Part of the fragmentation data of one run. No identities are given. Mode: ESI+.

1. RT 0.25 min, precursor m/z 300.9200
57.910	4
74.097	5
80.948	75
82.945	6
92.127	4
96.922	42
98.919	9
111.911	6
112.895	34
114.893	30
125.021	26
140.068	100
141.071	5
164.029	7
168.063	6
180.904	7
182.043	6
182.078	7
183.082	11
184.094	32
199.987	7
213.805	5
242.982	17
243.032	28
283.027	8

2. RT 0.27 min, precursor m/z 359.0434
62.982	10
80.948	1
96.922	2
132.003	9
134.019	5
138.052	5
146.019	5
160.034	3
175.045	2
178.009	2
189.061	2
199.990	19
204.024	15
226.006	4
241.017	1
243.032	2
255.032	9
257.048	8
269.048	56
270.051	2
271.064	2
283.027	2
287.058	17
301.038	13
313.037	2
315.053	5
341.033	1
359.044	100

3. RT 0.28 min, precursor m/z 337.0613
61.974	1
62.982	4
72.081	2
77.969	1
80.948	4
82.945	1
98.919	1
132.003	17
134.019	1
138.052	8
146.019	6
160.034	4
162.050	1
164.029	4
174.014	1
175.045	9
178.008	6
182.042	2
189.061	2
190.008	1
191.076	1
203.040	1
203.076	15
204.024	30
205.028	1
217.056	8
221.053	2
221.087	6
233.051	6
235.067	2
247.066	6
261.045	3
265.064	2
279.056	17
293.072	1
337.061	100

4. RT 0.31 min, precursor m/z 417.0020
62.982	2
80.948	10
199.990	33
255.033	9
269.048	4
323.020	3
337.035	4
359.043	11
381.025	100

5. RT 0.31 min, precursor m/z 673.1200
80.948	2
132.003	2
182.042	3
199.991	12
203.076	2
204.024	9
221.087	3
269.049	2
279.056	4
315.079	60
337.061	100
338.065	4
381.026	37

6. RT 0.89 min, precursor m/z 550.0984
80.090	2
146.060	16
188.070	100
189.074	4
202.939	3
205.098	31
277.911	3
302.019	5
346.009	3

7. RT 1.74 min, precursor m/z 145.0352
84.960	18
97.007	12
102.970	4
104.008	3
122.019	100

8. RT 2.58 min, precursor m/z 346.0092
58.065	5
60.962	4
70.065	23
71.930	5
72.937	17
85.023	4
90.947	8
97.076	4
99.948	7
112.099	100
113.108	5
114.935	7
116.951	5
157.006	5
174.009	5
302.018	40
343.076	4

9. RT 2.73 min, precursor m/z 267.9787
71.039	5
117.057	43
118.060	4
143.073	31
144.075	6
225.969	100
226.973	6
267.979	26

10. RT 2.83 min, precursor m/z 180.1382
56.965	100
72.937	4
77.936	3
86.979	3
97.991	34
109.091	2
116.002	50
116.972	36
123.067	5
134.012	34
139.987	12
148.961	5
152.023	3
155.974	4
156.970	3
161.096	5
166.078	3
180.138	82

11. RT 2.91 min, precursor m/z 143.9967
56.965	3
60.958	2
78.997	5
79.018	5
84.960	100
88.023	2
97.008	30
102.013	3
102.970	23
120.023	63
120.981	12
121.965	2
122.019	93

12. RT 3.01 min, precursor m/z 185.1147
66.057	3
84.960	100
102.970	9
120.981	5
143.997	6
162.007	16
185.114	33

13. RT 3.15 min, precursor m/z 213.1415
50.063	4
60.014	5
61.085	5
84.960	5
88.076	25
90.903	11
129.048	10
131.930	37
141.000	6
145.043	20
149.940	100
167.950	5
173.000	6
195.131	8
197.110	7
213.141	67

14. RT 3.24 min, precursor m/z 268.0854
61.079	3
80.058	3
227.059	43
245.069	100
263.080	52

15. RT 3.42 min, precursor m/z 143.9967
56.965	2
60.958	4
78.997	2
79.018	3
84.960	93
88.023	6
97.008	26
102.970	22
120.023	52
120.981	9
121.966	3
122.019	100

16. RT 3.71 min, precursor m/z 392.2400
71.919	6
180.137	8
246.185	46
297.840	8
314.333	8
392.244	100

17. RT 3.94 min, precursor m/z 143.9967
56.965	3
60.958	4
70.013	2
78.997	5
79.018	31
84.960	71
88.023	23
97.007	25
102.013	2
102.970	18
120.024	49
120.965	2
120.981	9
121.966	8
122.019	100
134.012	2

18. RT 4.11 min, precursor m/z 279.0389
61.083	11
80.948	51
120.965	12
137.975	12
246.185	22
260.203	18
279.039	100

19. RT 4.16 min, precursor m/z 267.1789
83.022	19
84.019	1
84.960	1
93.002	1
207.147	28
208.151	1
225.112	2
267.179	100

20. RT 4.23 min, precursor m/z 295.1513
52.911	5
103.107	7
123.832	6
132.066	7
134.970	6
235.168	8
251.043	8
273.078	27
287.242	7
287.897	6
295.151	100

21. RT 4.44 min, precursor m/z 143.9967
56.965	5
60.958	8
78.997	3
79.018	13
84.960	70
88.023	7
97.008	21
102.970	18
120.024	42
120.965	2
120.981	7
121.966	15
122.019	100

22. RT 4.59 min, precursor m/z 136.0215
67.054	3
91.054	3
93.070	3
96.041	2
107.049	2
107.085	5
107.863	2
108.089	2
121.088	3
136.021	100

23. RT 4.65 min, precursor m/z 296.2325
84.960	15
114.066	100
204.933	11
232.928	62
250.938	43
269.176	7
296.232	48

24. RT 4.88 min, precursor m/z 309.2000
102.087	17
107.989	20
137.989	20
229.853	21
309.203	100

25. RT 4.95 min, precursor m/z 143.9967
56.965	3
60.958	7
62.929	14
70.013	3
78.997	2
79.018	29
84.960	67
88.023	20
97.007	18
102.970	19
103.955	7
120.023	32
120.965	6
120.980	3
121.966	89
122.019	100
134.013	2

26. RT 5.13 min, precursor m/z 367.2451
99.069	6
264.987	13
267.911	6
324.001	11
367.245	100

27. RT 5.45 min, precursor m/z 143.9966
56.965	8
60.958	9
61.928	2
62.929	15
70.013	3
78.997	3
79.018	43
84.960	52
88.023	26
97.008	14
102.970	12
103.956	4
116.001	2
120.023	25
120.965	11
120.980	8
121.966	100
122.019	91

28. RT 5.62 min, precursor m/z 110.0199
67.055	2
72.937	3
77.999	5
86.006	3
87.004	100
90.948	3
96.009	14

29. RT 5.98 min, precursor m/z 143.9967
56.965	10
60.958	9
62.929	24
70.013	6
79.018	46
84.960	43
88.023	34
97.007	12
102.970	14
103.955	11
120.024	14
120.965	11
120.981	4
121.966	100
122.019	71

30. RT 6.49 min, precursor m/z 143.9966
56.965	7
60.958	8
62.929	16
70.013	3
79.018	50
84.960	36
88.023	36
97.008	4
102.970	10
103.955	8
116.972	3
120.024	13
120.965	10
120.980	2
121.966	100
122.019	40

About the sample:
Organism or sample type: Homo sapiens
Mass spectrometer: Q Exactive
Clinical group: sleep deprivation
Method: C18 positive mode Q Exactive
Time: Visit1
Sampling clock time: 23:15
Material: blood plasma
Extract: methanol-water (4:1)
Project: ONR Primary - Human-Plasma
MassIVE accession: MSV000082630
